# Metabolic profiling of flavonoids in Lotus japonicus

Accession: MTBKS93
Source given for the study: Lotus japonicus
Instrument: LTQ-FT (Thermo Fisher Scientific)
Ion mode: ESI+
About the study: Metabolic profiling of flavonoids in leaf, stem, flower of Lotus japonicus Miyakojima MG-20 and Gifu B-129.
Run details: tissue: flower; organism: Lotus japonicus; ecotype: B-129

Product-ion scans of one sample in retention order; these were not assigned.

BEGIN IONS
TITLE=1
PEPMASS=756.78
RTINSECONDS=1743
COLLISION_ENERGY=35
287.08 80
433.01 100
449.18 3
594.95 30
END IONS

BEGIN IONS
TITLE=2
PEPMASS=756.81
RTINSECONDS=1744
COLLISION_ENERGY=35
287.17 78
432.98 100
449.14 2
594.89 33
611.00 1
END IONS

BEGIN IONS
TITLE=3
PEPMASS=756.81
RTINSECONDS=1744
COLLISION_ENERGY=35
287.07 72
432.98 100
449.11 2
594.31 2
595.00 28
610.99 1
END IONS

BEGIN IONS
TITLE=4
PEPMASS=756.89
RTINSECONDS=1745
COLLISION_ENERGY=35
287.09 80
433.05 100
449.04 2
594.86 30
611.07 1
END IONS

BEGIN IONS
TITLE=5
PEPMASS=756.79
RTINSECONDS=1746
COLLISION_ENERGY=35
287.12 76
433.01 100
449.15 3
594.90 30
611.09 1
END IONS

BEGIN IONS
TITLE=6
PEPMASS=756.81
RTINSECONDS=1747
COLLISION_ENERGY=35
287.12 74
433.04 100
449.11 2
594.81 30
END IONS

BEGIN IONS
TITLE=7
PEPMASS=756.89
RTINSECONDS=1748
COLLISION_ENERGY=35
287.13 79
433.05 100
449.12 2
594.89 30
610.89 1
END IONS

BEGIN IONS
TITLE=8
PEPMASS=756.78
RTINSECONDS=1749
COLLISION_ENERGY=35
287.10 77
433.04 100
449.10 2
594.29 2
594.94 29
611.19 1
END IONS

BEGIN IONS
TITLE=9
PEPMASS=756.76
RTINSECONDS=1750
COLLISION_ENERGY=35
287.17 80
433.11 100
448.98 2
594.85 32
END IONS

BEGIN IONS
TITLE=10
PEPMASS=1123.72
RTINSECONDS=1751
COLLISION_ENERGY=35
863.49 2
864.55 2
898.49 1
948.58 1
994.56 7
995.65 4
996.60 2
1037.64 4
1038.64 3
1039.76 1
1061.72 2
1065.66 100
1066.64 60
1067.69 21
1095.63 3
1096.58 2
1097.66 1
1105.66 24
1106.66 16
1107.73 6
END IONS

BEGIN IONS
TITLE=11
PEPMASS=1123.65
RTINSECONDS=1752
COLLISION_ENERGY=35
767.44 1
863.51 2
864.54 2
898.60 2
948.73 1
966.71 1
994.58 6
995.53 3
996.71 1
1021.50 1
1037.80 3
1038.66 3
1061.64 1
1065.69 100
1066.66 66
1067.73 21
1095.64 5
1096.55 2
1097.72 1
1105.70 25
1106.73 17
1107.68 4
END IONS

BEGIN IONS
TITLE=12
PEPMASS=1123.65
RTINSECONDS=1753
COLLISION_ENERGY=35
863.46 3
864.44 1
898.71 2
948.62 1
966.71 1
994.57 7
995.66 6
1021.60 1
1037.64 4
1038.69 3
1065.68 100
1066.65 65
1067.72 20
1095.65 3
1096.64 2
1105.71 24
1106.67 16
1107.70 5
END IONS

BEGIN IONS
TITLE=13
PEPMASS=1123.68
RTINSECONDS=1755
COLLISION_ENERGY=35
863.36 2
864.47 2
898.61 2
948.54 2
949.81 1
966.66 1
994.62 7
995.57 5
1037.65 3
1038.63 2
1039.87 1
1061.57 1
1065.62 100
1066.60 66
1067.70 18
1095.75 3
1096.66 3
1105.62 25
1106.64 16
1107.65 5
END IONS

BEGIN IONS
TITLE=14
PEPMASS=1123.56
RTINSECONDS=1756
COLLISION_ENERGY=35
863.58 1
864.57 1
898.44 1
948.52 1
949.57 1
994.59 7
995.57 4
1037.79 5
1038.70 2
1061.70 1
1062.64 1
1065.61 100
1066.65 60
1067.64 19
1095.58 4
1096.71 2
1105.68 23
1106.67 16
1107.78 5
END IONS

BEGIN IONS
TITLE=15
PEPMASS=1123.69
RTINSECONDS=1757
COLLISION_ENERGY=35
863.52 2
864.57 2
898.58 1
899.70 1
948.45 1
994.53 7
995.60 3
996.72 1
1037.64 4
1038.60 2
1061.60 1
1065.64 100
1066.64 59
1067.65 19
1095.59 5
1096.72 2
1105.64 22
1106.71 14
1107.72 7
END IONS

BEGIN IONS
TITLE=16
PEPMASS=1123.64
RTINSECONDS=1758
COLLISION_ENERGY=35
863.46 1
864.46 1
898.52 2
994.63 7
995.72 5
1037.61 3
1038.61 3
1061.76 1
1065.67 100
1066.65 59
1067.60 18
1095.76 4
1096.73 2
1105.67 22
1106.70 15
1107.61 5
END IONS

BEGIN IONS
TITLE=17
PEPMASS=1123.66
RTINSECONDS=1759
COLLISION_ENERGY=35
863.55 3
864.58 2
898.54 2
899.51 1
949.71 1
994.54 8
995.57 4
1037.65 3
1038.59 2
1039.74 1
1062.61 2
1065.62 100
1066.68 61
1067.66 16
1095.65 4
1096.64 2
1097.84 1
1105.66 21
1106.66 15
1107.71 5
END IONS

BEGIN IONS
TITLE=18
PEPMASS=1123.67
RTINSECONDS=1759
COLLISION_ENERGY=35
863.46 2
864.45 1
898.65 2
899.63 1
948.50 2
994.52 8
995.57 6
1037.57 3
1038.60 2
1061.77 1
1065.64 100
1066.62 58
1067.67 18
1095.81 2
1096.68 2
1105.61 23
1106.71 15
1107.78 7
END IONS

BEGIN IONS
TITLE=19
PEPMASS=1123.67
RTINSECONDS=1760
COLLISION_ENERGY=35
863.39 2
864.46 1
898.66 1
949.69 1
994.62 7
995.66 4
1037.70 3
1038.62 2
1039.74 1
1061.75 1
1065.63 100
1066.66 55
1067.65 18
1095.67 3
1096.74 2
1105.65 21
1106.67 14
1107.61 5
END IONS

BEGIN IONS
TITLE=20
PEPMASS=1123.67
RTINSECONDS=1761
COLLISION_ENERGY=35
785.42 1
863.67 3
864.84 1
881.74 1
898.65 1
899.65 1
949.70 1
976.56 1
994.60 7
995.71 6
1037.63 3
1038.71 2
1048.70 1
1061.73 2
1065.66 100
1066.65 65
1067.75 20
1079.85 1
1095.72 5
1096.79 2
1105.65 24
1106.65 15
1107.63 8
END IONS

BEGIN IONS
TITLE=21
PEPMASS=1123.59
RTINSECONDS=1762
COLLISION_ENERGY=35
863.51 2
864.57 1
898.47 2
994.59 8
995.67 3
996.57 2
1037.68 4
1038.74 2
1039.73 1
1061.70 1
1065.63 100
1066.64 60
1067.65 18
1095.75 3
1096.68 2
1105.66 22
1106.70 14
1107.77 5
END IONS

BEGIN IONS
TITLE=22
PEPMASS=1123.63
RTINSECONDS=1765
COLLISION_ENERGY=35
863.48 3
864.53 2
881.48 1
898.48 2
899.48 1
948.55 1
949.67 1
994.61 8
995.59 4
996.66 2
1037.56 4
1038.67 3
1061.57 1
1062.68 1
1065.63 100
1066.62 62
1067.70 19
1095.72 4
1096.77 2
1105.65 23
1106.69 17
1107.73 5
END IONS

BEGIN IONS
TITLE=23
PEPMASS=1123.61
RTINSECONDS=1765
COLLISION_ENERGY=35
863.31 3
864.63 1
898.55 1
899.56 1
948.77 2
976.54 1
994.54 8
995.63 5
996.78 1
1037.54 4
1038.68 2
1061.66 2
1065.61 100
1066.61 66
1067.74 20
1095.64 3
1096.69 2
1105.59 24
1106.66 16
1107.72 5
END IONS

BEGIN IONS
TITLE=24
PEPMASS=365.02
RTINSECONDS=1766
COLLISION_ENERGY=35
105.01 1
127.09 5
144.88 2
230.88 31
232.00 2
248.24 10
248.88 71
249.84 3
303.17 5
318.84 1
319.94 11
320.62 79
321.78 6
347.50 13
348.11 100
349.19 10
END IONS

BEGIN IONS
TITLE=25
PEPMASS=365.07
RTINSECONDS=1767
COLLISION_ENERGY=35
127.01 4
145.04 1
230.95 25
232.11 2
248.78 76
249.94 5
303.11 6
319.97 12
320.72 64
321.71 6
348.09 100
349.17 13
END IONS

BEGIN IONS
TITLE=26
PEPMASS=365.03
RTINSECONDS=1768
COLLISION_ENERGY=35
105.02 1
127.04 2
144.94 1
230.86 24
231.93 3
248.84 72
249.94 5
303.16 4
318.87 1
319.98 11
320.68 61
321.90 3
348.04 100
349.07 8
END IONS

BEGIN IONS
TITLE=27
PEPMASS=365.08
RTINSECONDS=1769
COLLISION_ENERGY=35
126.98 3
230.86 28
231.93 2
248.82 70
249.85 7
303.15 3
319.58 3
320.54 77
321.74 6
348.07 100
349.21 11
END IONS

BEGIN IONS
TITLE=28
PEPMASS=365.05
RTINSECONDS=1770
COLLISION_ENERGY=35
104.90 1
126.99 3
144.93 2
230.90 30
232.06 2
248.15 8
248.83 62
249.85 5
303.06 4
319.91 12
320.67 58
321.65 5
346.68 2
348.10 100
349.09 9
END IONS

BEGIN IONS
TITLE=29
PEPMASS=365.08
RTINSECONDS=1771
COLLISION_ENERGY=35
104.98 1
126.98 3
145.08 1
230.83 26
231.84 2
247.05 1
248.79 68
249.91 4
303.02 4
319.81 11
320.65 68
321.65 6
346.55 1
348.06 100
349.09 9
END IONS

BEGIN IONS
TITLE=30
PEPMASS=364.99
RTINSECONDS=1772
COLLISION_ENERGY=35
105.06 2
126.97 3
144.97 1
230.76 29
231.94 1
247.40 1
248.82 69
249.82 4
303.06 5
319.14 2
319.97 8
320.59 65
321.79 3
348.02 100
349.19 10
END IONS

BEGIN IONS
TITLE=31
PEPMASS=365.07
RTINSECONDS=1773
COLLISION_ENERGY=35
104.97 2
126.88 4
145.02 1
230.93 25
232.02 3
248.21 10
248.90 70
249.91 5
303.14 5
320.11 22
320.75 64
321.85 3
348.08 100
349.12 11
END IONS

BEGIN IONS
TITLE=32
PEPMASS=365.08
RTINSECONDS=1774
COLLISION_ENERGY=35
105.08 2
126.98 3
145.06 1
230.86 24
231.94 2
248.78 70
249.92 4
303.20 4
319.48 5
320.60 77
321.82 4
348.06 100
349.06 12
END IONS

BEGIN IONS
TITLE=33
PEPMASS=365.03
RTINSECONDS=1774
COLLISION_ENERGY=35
104.95 1
127.08 3
144.97 2
230.88 26
231.90 3
248.85 77
249.89 5
303.08 3
319.96 12
320.73 58
321.67 5
348.13 100
349.13 8
END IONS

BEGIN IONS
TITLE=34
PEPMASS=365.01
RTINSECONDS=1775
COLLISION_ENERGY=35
126.94 3
230.90 27
231.97 1
247.37 1
248.88 72
249.98 4
303.09 4
319.73 6
320.63 69
321.85 4
348.08 100
349.21 9
END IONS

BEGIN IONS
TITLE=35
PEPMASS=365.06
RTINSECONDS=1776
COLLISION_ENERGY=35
104.94 2
126.99 3
145.12 1
230.88 27
231.99 3
248.25 15
248.95 59
250.06 5
303.05 5
319.07 2
319.96 8
320.63 76
321.68 4
348.12 100
349.24 11
END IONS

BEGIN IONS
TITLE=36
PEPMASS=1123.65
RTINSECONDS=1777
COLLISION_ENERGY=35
863.48 2
864.68 2
881.59 1
898.56 2
899.55 1
948.72 1
994.58 7
995.63 5
996.71 2
1037.64 3
1038.70 2
1061.77 1
1065.64 100
1066.64 60
1067.65 18
1095.70 3
1096.68 2
1097.68 1
1105.63 22
1106.65 15
1107.72 6
END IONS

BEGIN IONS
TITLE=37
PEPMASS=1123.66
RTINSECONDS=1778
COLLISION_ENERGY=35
852.61 1
863.44 2
864.52 3
881.65 2
898.60 2
948.84 1
966.67 1
994.55 7
995.61 4
996.56 1
1021.61 1
1037.69 5
1038.72 4
1061.59 1
1062.80 1
1065.64 100
1066.63 63
1067.75 20
1095.76 3
1096.76 2
1097.61 1
1105.68 24
1106.70 16
1107.65 6
END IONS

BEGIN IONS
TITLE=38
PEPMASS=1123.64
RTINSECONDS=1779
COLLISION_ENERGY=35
863.52 2
864.63 2
882.72 1
898.43 2
899.61 1
966.66 1
994.54 7
995.67 3
1037.67 3
1038.68 2
1061.77 2
1065.67 100
1066.68 60
1067.65 17
1095.71 4
1096.73 2
1105.69 24
1106.67 15
1107.71 5
END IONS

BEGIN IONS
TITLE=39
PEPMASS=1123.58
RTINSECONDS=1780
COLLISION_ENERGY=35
863.38 2
864.58 1
898.64 1
994.64 7
995.62 4
996.62 1
1037.59 3
1038.72 2
1061.67 2
1062.59 1
1065.58 100
1066.60 61
1067.69 16
1077.62 1
1095.56 3
1096.63 2
1105.64 24
1106.62 13
1107.65 5
END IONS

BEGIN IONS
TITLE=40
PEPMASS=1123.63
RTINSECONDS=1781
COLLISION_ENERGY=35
863.37 3
864.49 1
898.64 1
948.70 1
994.54 7
995.64 5
996.77 1
1037.59 4
1038.69 3
1061.73 1
1065.65 100
1066.64 59
1067.61 19
1095.63 3
1096.66 2
1105.67 23
1106.68 14
1107.83 5
END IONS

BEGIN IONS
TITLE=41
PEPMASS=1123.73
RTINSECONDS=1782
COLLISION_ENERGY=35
863.43 3
864.54 1
898.55 2
948.67 1
994.04 1
994.66 6
995.55 4
996.54 1
1037.63 5
1038.73 3
1062.90 1
1065.65 100
1066.62 60
1067.75 18
1095.62 3
1096.71 3
1105.65 23
1106.67 14
1107.64 6
END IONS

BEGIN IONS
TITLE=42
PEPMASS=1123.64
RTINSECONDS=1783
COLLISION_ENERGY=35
863.51 3
864.54 1
898.54 1
948.51 1
994.60 7
995.64 4
1037.62 3
1038.61 2
1039.71 1
1065.57 100
1066.64 60
1067.60 16
1095.59 3
1096.72 2
1097.65 1
1105.66 24
1106.63 16
1107.72 5
END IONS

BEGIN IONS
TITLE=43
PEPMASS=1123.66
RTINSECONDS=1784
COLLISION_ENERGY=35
863.58 2
864.60 1
881.48 1
898.87 1
994.59 7
995.73 4
996.74 2
1037.78 3
1038.75 3
1039.74 1
1061.62 1
1065.68 100
1066.60 62
1067.66 19
1095.51 4
1096.48 4
1105.64 27
1106.65 17
1107.66 6
END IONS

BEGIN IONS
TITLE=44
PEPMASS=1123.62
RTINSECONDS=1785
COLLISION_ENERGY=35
863.62 3
881.56 1
898.55 2
899.66 1
948.70 2
994.64 8
995.63 4
996.59 2
1037.67 4
1038.61 2
1061.66 2
1065.64 100
1066.65 62
1067.67 17
1095.58 4
1096.75 2
1105.66 24
1106.67 13
1107.79 6
END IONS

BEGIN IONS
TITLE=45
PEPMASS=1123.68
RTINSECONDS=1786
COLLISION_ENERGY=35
863.50 3
864.52 1
898.68 2
899.67 1
948.65 2
949.65 1
994.65 8
995.61 4
996.66 1
1037.66 4
1038.67 3
1061.58 1
1065.63 100
1066.58 63
1067.59 20
1095.62 3
1096.65 3
1097.78 1
1105.67 22
1106.62 16
1107.62 6
END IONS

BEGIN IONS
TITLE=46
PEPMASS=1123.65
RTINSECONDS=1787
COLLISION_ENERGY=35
863.53 2
864.51 2
898.70 2
949.57 1
994.59 8
995.64 5
1037.59 4
1038.77 1
1039.66 2
1061.68 2
1062.73 2
1065.64 100
1066.65 69
1067.72 21
1095.75 3
1096.64 4
1097.72 1
1105.61 23
1106.70 15
1107.76 6
END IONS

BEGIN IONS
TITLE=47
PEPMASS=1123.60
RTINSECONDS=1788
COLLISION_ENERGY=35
863.50 3
864.59 2
898.53 1
899.69 1
948.58 1
949.45 1
994.58 8
995.62 4
996.63 1
1037.63 4
1038.65 3
1061.63 2
1065.59 100
1066.63 67
1067.68 18
1095.58 3
1096.63 2
1105.64 25
1106.66 15
1107.75 4
END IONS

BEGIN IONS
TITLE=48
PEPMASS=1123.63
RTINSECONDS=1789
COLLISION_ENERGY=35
767.60 1
863.54 3
864.60 1
898.50 2
994.57 8
995.58 5
996.58 2
1021.84 1
1037.63 3
1038.73 3
1039.71 1
1061.66 1
1062.60 1
1065.62 100
1066.65 58
1067.65 19
1095.71 3
1096.73 2
1105.67 25
1106.70 15
1107.83 4
END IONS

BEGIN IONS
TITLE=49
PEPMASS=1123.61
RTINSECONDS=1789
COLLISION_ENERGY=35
863.63 3
898.63 1
948.64 2
994.58 8
995.63 5
996.63 1
1037.57 3
1038.70 2
1061.57 3
1065.63 100
1066.66 63
1067.66 18
1095.65 3
1096.62 2
1097.48 1
1105.69 24
1106.68 18
1107.71 5
END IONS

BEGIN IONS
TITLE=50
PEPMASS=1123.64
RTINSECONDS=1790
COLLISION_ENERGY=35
863.49 2
864.65 2
898.47 1
899.59 1
948.82 1
976.51 1
994.68 6
995.66 4
996.66 1
1037.61 3
1038.68 2
1061.71 1
1065.63 100
1066.66 60
1067.80 17
1095.71 3
1096.76 2
1105.70 23
1106.70 17
1107.80 5
END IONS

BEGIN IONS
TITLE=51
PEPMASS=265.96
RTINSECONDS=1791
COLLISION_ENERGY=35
249.04 100
END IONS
